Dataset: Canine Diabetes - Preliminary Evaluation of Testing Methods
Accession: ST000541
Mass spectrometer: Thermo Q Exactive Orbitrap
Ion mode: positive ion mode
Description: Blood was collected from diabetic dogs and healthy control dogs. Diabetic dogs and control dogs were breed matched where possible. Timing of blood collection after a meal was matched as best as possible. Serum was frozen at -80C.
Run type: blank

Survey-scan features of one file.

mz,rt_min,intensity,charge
255.2310,14.18,2.0e5,1
89.0081,14.18,6.4e5,-
203.1060,14.18,4.5e5,1
228.2680,14.18,2.4e5,1
318.0624,14.18,2.3e5,1
336.2158,14.18,9.3e4,-
199.0934,14.18,7.3e4,-
83.0408,14.18,6.7e4,-
327.2496,14.19,5.4e5,1
228.5926,14.19,2.4e5,-
161.0956,14.19,2.1e5,-
299.1608,14.19,2.0e5,1
207.0794,14.19,9.5e4,-
209.0769,14.19,8.8e4,-
227.5925,14.19,6.9e4,-
322.2941,14.19,5.0e5,1
305.2677,14.19,3.0e5,1
308.2211,14.19,9.2e4,-
207.1738,14.19,7.2e4,-
262.1429,14.19,7.0e4,-
92.0062,14.20,1.2e5,-
161.9803,14.20,6.9e4,-
91.0084,14.20,3.1e5,-
82.0221,14.20,9.7e4,-
213.1842,14.21,2.6e5,1
90.0085,14.21,1.1e5,-
91.0274,14.21,9.7e4,-
145.9537,14.21,8.8e4,-
114.5172,14.22,7.8e4,-
92.5032,14.22,2.9e5,-
283.2624,14.24,2.6e5,1
82.0220,14.24,9.2e4,-
92.0063,14.25,1.3e5,-
95.0604,14.25,7.8e4,-
152.0464,14.25,8.1e4,-
163.0750,14.26,9.7e4,-
365.1338,14.27,1.5e5,1
281.2466,14.27,8.4e4,-
91.0274,14.27,8.9e4,-
283.2237,14.28,4.0e5,1
261.2417,14.28,2.9e5,1
139.0749,14.28,1.6e5,-
82.0221,14.28,8.7e4,-
121.0151,14.28,7.5e4,-
251.1998,14.28,5.2e5,1
274.2156,14.28,1.2e5,-
88.5089,14.28,9.0e4,-
502.3728,14.28,9.0e4,-
137.0593,14.28,9.0e4,-
92.5031,14.28,3.0e5,-
92.0060,14.28,8.5e4,-
278.2683,14.28,6.9e4,-
140.9612,14.29,6.8e4,-
91.0081,14.29,3.1e5,-
93.5030,14.29,9.5e4,-
327.9327,14.29,7.2e4,-
77.5002,14.29,6.8e4,-
89.0081,14.29,6.4e5,-
158.9858,14.29,1.9e5,-
110.9890,14.30,2.9e5,-
70.9910,14.30,1.6e5,-
111.9863,14.30,1.1e5,-
131.4936,14.30,6.9e4,-
94.0450,14.30,3.4e5,-
253.2155,14.30,7.9e4,-
91.0084,14.31,3.5e5,-
92.5031,14.31,3.1e5,-
102.0657,14.31,1.2e5,-
295.2259,14.31,8.8e4,-
88.5089,14.32,1.0e5,-
89.0081,14.32,6.1e5,-
291.2286,14.32,2.0e5,1
70.9910,14.32,1.7e5,-
114.5176,14.32,1.1e5,-
269.2467,14.33,2.8e5,1
92.0062,14.33,9.1e4,-
82.0220,14.34,8.4e4,-
110.8969,14.34,6.7e4,-
111.1426,14.35,8.5e4,-
101.0114,14.35,7.2e4,-
702.5353,14.35,8.1e4,-
458.3467,14.35,1.8e5,1
195.1738,14.35,9.3e4,-
92.0062,14.36,9.9e4,-
463.3019,14.36,7.8e4,-
82.0220,14.37,9.9e4,-
111.0533,14.38,2.0e5,-
74.0964,14.39,2.5e5,-
161.9802,14.39,6.6e4,-
90.0085,14.39,8.7e4,-
310.3093,14.39,1.4e5,-
350.3021,14.40,7.7e4,-
89.0081,14.40,6.4e5,-
94.0451,14.40,3.2e5,-
111.0508,14.40,3.1e5,-
328.3199,14.40,1.8e5,1
112.0481,14.40,1.3e5,-
131.5722,14.40,8.1e4,-
114.5177,14.40,8.0e4,-
70.9910,14.40,1.6e5,-
